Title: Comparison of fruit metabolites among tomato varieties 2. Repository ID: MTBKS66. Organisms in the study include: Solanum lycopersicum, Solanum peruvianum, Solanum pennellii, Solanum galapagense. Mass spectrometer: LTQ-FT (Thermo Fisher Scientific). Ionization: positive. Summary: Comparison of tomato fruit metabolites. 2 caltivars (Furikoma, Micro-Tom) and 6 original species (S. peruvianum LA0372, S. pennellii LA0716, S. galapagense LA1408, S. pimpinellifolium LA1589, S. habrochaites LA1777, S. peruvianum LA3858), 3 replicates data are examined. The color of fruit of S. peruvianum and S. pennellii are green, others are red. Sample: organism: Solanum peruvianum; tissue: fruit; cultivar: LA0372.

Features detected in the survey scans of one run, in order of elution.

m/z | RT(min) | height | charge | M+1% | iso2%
810.881 | 35.42 | 1.3e4 | - | - | -
391.284 | 35.42 | 6.6e3 | - | - | -
249.206 | 35.45 | 4.2e4 | - | - | -
810.432 | 35.45 | 1.1e4 | - | - | -
625.276 | 35.45 | 7.5e3 | - | - | -
612.208 | 35.45 | 5.7e3 | - | - | -
224.186 | 35.48 | 8.7e3 | - | - | -
744.553 | 35.48 | 7.1e3 | - | - | -
266.233 | 35.51 | 5.2e4 | - | - | -
1118.687 | 35.55 | 8.2e3 | - | - | -
415.198 | 35.58 | 1.0e4 | - | - | -
378.039 | 35.64 | 3.0e4 | - | - | -
376.041 | 35.68 | 2.9e4 | - | - | -
250.209 | 35.68 | 6.9e3 | - | - | -
235.128 | 35.68 | 3.9e3 | - | - | -
267.236 | 35.71 | 8.3e3 | - | - | -
345.282 | 35.71 | 6.4e3 | - | - | -
607.347 | 35.74 | 1.3e4 | - | - | -
660.395 | 35.74 | 6.6e3 | - | - | -
359.747 | 35.77 | 1.2e4 | - | - | -
215.849 | 35.77 | 9.8e3 | - | - | -
1119.689 | 35.77 | 5.5e3 | - | - | -
382.029 | 35.80 | 1.5e4 | - | - | -
545.944 | 35.80 | 1.2e4 | - | - | -
143.118 | 35.80 | 8.2e3 | - | - | -
143.060 | 35.80 | 7.0e3 | - | - | -
469.347 | 35.80 | 5.9e3 | - | - | -
381.035 | 35.84 | 2.2e4 | - | - | -
810.379 | 35.84 | 1.6e4 | - | - | -
610.294 | 35.84 | 1.2e4 | - | - | -
539.624 | 35.84 | 1.2e4 | - | - | -
239.212 | 35.84 | 1.2e4 | - | - | -
625.358 | 35.84 | 1.2e4 | - | - | -
610.211 | 35.84 | 6.3e3 | - | - | -
470.357 | 35.87 | 1.4e4 | - | - | -
541.613 | 35.87 | 9.9e3 | - | - | -
249.206 | 35.90 | 4.5e4 | - | - | -
376.042 | 35.90 | 2.7e4 | - | - | -
308.000 | 35.90 | 1.8e4 | - | - | -
1120.727 | 35.90 | 9.7e3 | - | - | -
280.248 | 35.90 | 5.7e3 | - | - | -
518.324 | 35.94 | 1.8e4 | - | - | -
269.814 | 35.94 | 1.0e4 | - | - | -
359.752 | 35.97 | 1.0e4 | - | - | -
546.278 | 35.97 | 9.9e3 | - | - | -
540.955 | 35.97 | 7.3e3 | - | - | -
609.306 | 35.97 | 5.5e3 | - | - | -
1102.663 | 35.97 | 4.9e3 | - | - | -
266.232 | 36.00 | 4.3e4 | - | - | -
224.186 | 36.00 | 1.1e4 | - | - | -
541.274 | 36.03 | 7.1e3 | - | - | -
541.615 | 36.06 | 8.9e3 | - | - | -
143.118 | 36.06 | 8.8e3 | - | - | -
249.206 | 36.10 | 4.1e4 | - | - | -
1495.759 | 36.10 | 9.3e3 | - | - | -
1101.660 | 36.13 | 8.7e3 | - | - | -
327.007 | 36.16 | 4.2e4 | - | - | -
266.233 | 36.16 | 3.9e4 | - | - | -
331.002 | 36.22 | 3.7e4 | - | - | -
343.266 | 36.25 | 8.8e3 | - | - | -
341.250 | 36.25 | 4.2e3 | - | - | -
142.097 | 36.30 | 2.6e4 | - | - | -
818.913 | 36.30 | 1.3e4 | - | - | -
541.271 | 36.30 | 5.8e3 | - | - | -
1102.666 | 36.30 | 5.5e3 | - | - | -
239.212 | 36.36 | 1.1e4 | - | - | -
1124.647 | 36.36 | 5.5e3 | - | - | -
381.035 | 36.42 | 1.9e4 | - | - | -
540.603 | 36.42 | 1.6e4 | - | - | -
142.097 | 36.45 | 2.6e4 | - | - | -
359.747 | 36.45 | 1.5e4 | - | - | -
539.626 | 36.45 | 1.3e4 | - | - | -
744.553 | 36.45 | 1.0e4 | - | - | -
269.813 | 36.45 | 1.0e4 | - | - | -
359.752 | 36.45 | 1.0e4 | - | - | -
1118.686 | 36.45 | 9.0e3 | - | - | -
717.511 | 36.48 | 7.3e3 | - | - | -
794.426 | 36.51 | 1.0e4 | - | - | -
143.118 | 36.51 | 9.9e3 | - | - | -
609.290 | 36.54 | 3.1e4 | - | - | -
609.298 | 36.54 | 9.9e3 | - | - | -
380.041 | 36.54 | 4.9e3 | - | - | -
541.616 | 36.57 | 1.1e4 | - | - | -
540.620 | 36.57 | 7.1e3 | - | - | -
469.354 | 36.61 | 4.4e4 | - | - | -
1120.730 | 36.61 | 8.6e3 | - | - | -
377.045 | 36.61 | 3.5e3 | - | - | -
1119.689 | 36.64 | 4.5e3 | - | - | -
249.206 | 36.67 | 3.5e4 | - | - | -
1103.701 | 36.67 | 1.7e4 | - | - | -
236.177 | 36.67 | 6.3e3 | - | - | -
610.211 | 36.70 | 9.6e3 | - | - | -
1141.657 | 36.70 | 8.5e3 | - | - | -
610.301 | 36.70 | 5.4e3 | - | - | -
380.042 | 36.80 | 5.1e3 | - | - | -
253.086 | 36.86 | 1.5e4 | - | - | -
810.432 | 36.86 | 1.2e4 | 2 | 76 | -
625.276 | 36.86 | 8.5e3 | - | - | -
744.553 | 36.86 | 7.0e3 | - | - | -
609.241 | 36.86 | 5.9e3 | - | - | -
540.955 | 36.86 | 5.1e3 | - | - | -
143.118 | 36.90 | 9.5e3 | - | - | -
266.230 | 36.90 | 6.2e3 | - | - | -
1101.728 | 36.93 | 4.9e3 | - | - | -
607.265 | 37.00 | 2.2e4 | - | - | -
1124.645 | 37.00 | 9.2e3 | - | - | -
1118.725 | 37.03 | 3.5e4 | - | - | -
249.206 | 37.03 | 3.3e4 | - | - | -
239.212 | 37.03 | 9.5e3 | - | - | -
1102.663 | 37.03 | 6.7e3 | - | - | -
266.233 | 37.06 | 3.9e4 | - | - | -
479.294 | 37.06 | 3.2e4 | - | - | -
381.035 | 37.06 | 2.1e4 | - | - | -
378.039 | 37.12 | 3.0e4 | - | - | -
142.097 | 37.21 | 2.3e4 | - | - | -
309.998 | 37.21 | 1.9e4 | - | - | -
266.233 | 37.24 | 4.1e4 | - | - | -
324.207 | 37.24 | 7.5e3 | - | - | -
810.398 | 37.27 | 2.6e4 | - | - | -
810.881 | 37.27 | 1.1e4 | - | - | -
391.284 | 37.27 | 7.0e3 | - | - | -
198.185 | 37.36 | 9.5e3 | - | - | -
811.381 | 37.36 | 6.2e3 | - | - | -
540.938 | 37.39 | 1.2e4 | - | - | -
819.413 | 37.39 | 6.7e3 | - | - | -
1102.664 | 37.39 | 5.7e3 | - | - | -
249.206 | 37.42 | 3.7e4 | 1 | 13 | -
541.615 | 37.42 | 1.3e4 | - | - | -
610.211 | 37.42 | 7.3e3 | - | - | -
609.308 | 37.42 | 5.5e3 | - | - | -
236.178 | 37.42 | 5.0e3 | - | - | -
271.188 | 37.46 | 1.2e4 | - | - | -
469.348 | 37.46 | 1.1e4 | - | - | -
610.294 | 37.46 | 9.7e3 | - | - | -
239.212 | 37.46 | 8.8e3 | - | - | -
641.270 | 37.46 | 6.4e3 | - | - | -
266.233 | 37.49 | 3.2e4 | - | - | -
1495.748 | 37.49 | 9.1e3 | - | - | -
311.995 | 37.49 | 6.2e3 | - | - | -
730.538 | 37.52 | 1.2e4 | - | - | -
540.604 | 37.58 | 1.5e4 | - | - | -
540.621 | 37.58 | 6.9e3 | - | - | -
378.039 | 37.61 | 2.9e4 | - | - | -
1101.662 | 37.61 | 1.1e4 | - | - | -
1120.728 | 37.61 | 9.8e3 | - | - | -
717.497 | 37.61 | 6.7e3 | - | - | -
377.046 | 37.61 | 5.2e3 | - | - | -
609.291 | 37.64 | 3.1e4 | - | - | -
810.379 | 37.64 | 1.4e4 | - | - | -
288.253 | 37.67 | 4.4e4 | - | - | -
382.029 | 37.67 | 1.6e4 | - | - | -
235.176 | 37.67 | 7.3e3 | - | - | -
810.396 | 37.70 | 2.2e4 | - | - | -
309.998 | 37.73 | 1.8e4 | - | - | -
546.278 | 37.73 | 1.1e4 | - | - | -
143.118 | 37.73 | 9.2e3 | - | - | -
249.206 | 37.76 | 3.0e4 | - | - | -
810.881 | 37.80 | 1.2e4 | - | - | -
239.212 | 37.80 | 1.1e4 | - | - | -
142.097 | 37.82 | 2.3e4 | - | - | -
730.538 | 37.82 | 8.7e3 | - | - | -
1102.699 | 37.86 | 3.9e4 | - | - | -
249.206 | 37.86 | 3.7e4 | - | - | -
224.186 | 37.86 | 9.8e3 | - | - | -
432.237 | 37.92 | 4.4e4 | - | - | -
343.266 | 37.92 | 1.2e4 | - | - | -
446.254 | 37.98 | 1.9e4 | - | - | -
460.269 | 37.98 | 1.6e4 | - | - | -
649.385 | 38.01 | 1.9e4 | - | - | -
794.237 | 38.01 | 1.7e4 | - | - | -
502.280 | 38.01 | 1.4e4 | - | - | -
541.616 | 38.01 | 1.1e4 | - | - | -
380.042 | 38.01 | 7.3e3 | - | - | -
867.373 | 38.03 | 3.6e4 | 1 | 61 | -
249.206 | 38.03 | 2.9e4 | - | - | -
142.097 | 38.03 | 2.1e4 | - | - | -
415.216 | 38.03 | 2.0e4 | - | - | -
416.210 | 38.03 | 1.2e4 | - | - | -
792.221 | 38.03 | 1.2e4 | 1 | 66 | -
539.619 | 38.03 | 8.1e3 | - | - | -
391.285 | 38.03 | 5.2e3 | - | - | -
453.168 | 38.06 | 1.2e4 | - | - | -
432.244 | 38.06 | 7.2e3 | - | - | -
235.185 | 38.06 | 3.6e3 | - | - | -
266.233 | 38.09 | 3.1e4 | - | - | -
790.225 | 38.09 | 1.1e4 | - | - | -
756.555 | 38.09 | 8.0e3 | - | - | -
253.086 | 38.12 | 1.1e4 | - | - | -
812.419 | 38.18 | 1.0e4 | - | - | -
377.033 | 38.18 | 6.0e3 | - | - | -
198.185 | 38.21 | 9.3e3 | - | - | -
810.397 | 38.25 | 2.5e4 | 1 | 39 | -
378.041 | 38.25 | 2.3e4 | - | - | -
611.276 | 38.25 | 5.3e3 | - | - | -
540.938 | 38.28 | 1.5e4 | - | - | -
345.282 | 38.28 | 7.8e3 | - | - | -
470.357 | 38.31 | 1.5e4 | - | - | -
810.435 | 38.31 | 8.8e3 | - | - | -
380.042 | 38.31 | 6.7e3 | - | - | -
266.233 | 38.34 | 3.2e4 | - | - | -
